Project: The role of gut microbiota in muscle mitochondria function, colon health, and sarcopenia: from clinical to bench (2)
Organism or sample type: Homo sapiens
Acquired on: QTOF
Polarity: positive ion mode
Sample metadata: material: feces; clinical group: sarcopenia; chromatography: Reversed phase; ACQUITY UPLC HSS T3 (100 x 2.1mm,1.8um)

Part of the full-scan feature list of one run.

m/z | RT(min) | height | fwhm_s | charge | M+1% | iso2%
221.128 | 2.32 | 7.4e2 | 4 | - | - | -
283.116 | 2.32 | 7.3e2 | 5 | - | - | -
224.128 | 2.32 | 6.0e2 | 4 | - | - | -
346.164 | 2.32 | 6.0e2 | 4 | - | - | -
224.022 | 2.32 | 5.7e2 | 2 | - | - | -
357.286 | 2.32 | 5.6e2 | 3 | - | - | -
159.993 | 2.32 | 4.5e2 | 71 | - | - | -
202.104 | 2.32 | 4.0e2 | 6 | - | - | -
114.092 | 2.32 | 3.2e2 | 8 | - | - | -
115.954 | 2.32 | 3.0e2 | 8 | - | - | -
86.061 | 2.32 | 7.7e2 | 4 | - | - | -
132.048 | 2.32 | 6.8e2 | 3 | - | - | -
437.174 | 2.32 | 6.4e2 | 2 | - | - | -
133.032 | 2.32 | 5.3e2 | 3 | - | - | -
257.100 | 2.32 | 4.7e2 | 5 | - | - | -
174.059 | 2.33 | 8.1e2 | 4 | - | - | -
421.167 | 2.33 | 8.0e2 | 3 | - | - | -
451.177 | 2.33 | 4.5e2 | 7 | - | - | -
278.149 | 2.33 | 4.2e2 | 2 | - | - | -
289.119 | 2.33 | 3.7e2 | 3 | - | - | -
123.044 | 2.33 | 3.2e2 | 3 | - | - | -
322.176 | 2.34 | 1.7e3 | 3 | - | - | -
203.140 | 2.34 | 8.0e2 | 2 | - | - | -
303.135 | 2.34 | 6.7e2 | 3 | - | - | -
367.100 | 2.34 | 5.7e2 | 2 | - | - | -
197.090 | 2.34 | 5.3e2 | 2 | - | - | -
297.144 | 2.34 | 3.8e2 | 8 | - | - | -
407.152 | 2.35 | 1.6e3 | 3 | - | - | -
285.217 | 2.35 | 1.2e3 | 3 | - | - | -
218.139 | 2.35 | 1.0e3 | 3 | - | - | -
264.134 | 2.35 | 5.0e2 | 3 | - | - | -
166.050 | 2.35 | 4.5e2 | 3 | - | - | -
291.134 | 2.35 | 3.8e2 | 2 | - | - | -
168.100 | 2.36 | 1.4e3 | 3 | - | - | -
191.089 | 2.36 | 1.2e3 | 3 | - | - | -
76.076 | 2.36 | 1.2e3 | 3 | - | - | -
252.182 | 2.36 | 1.1e3 | 3 | - | - | -
298.143 | 2.36 | 1.0e3 | 6 | - | - | -
249.196 | 2.36 | 3.7e2 | 2 | - | - | -
113.030 | 2.36 | 3.5e2 | 4 | - | - | -
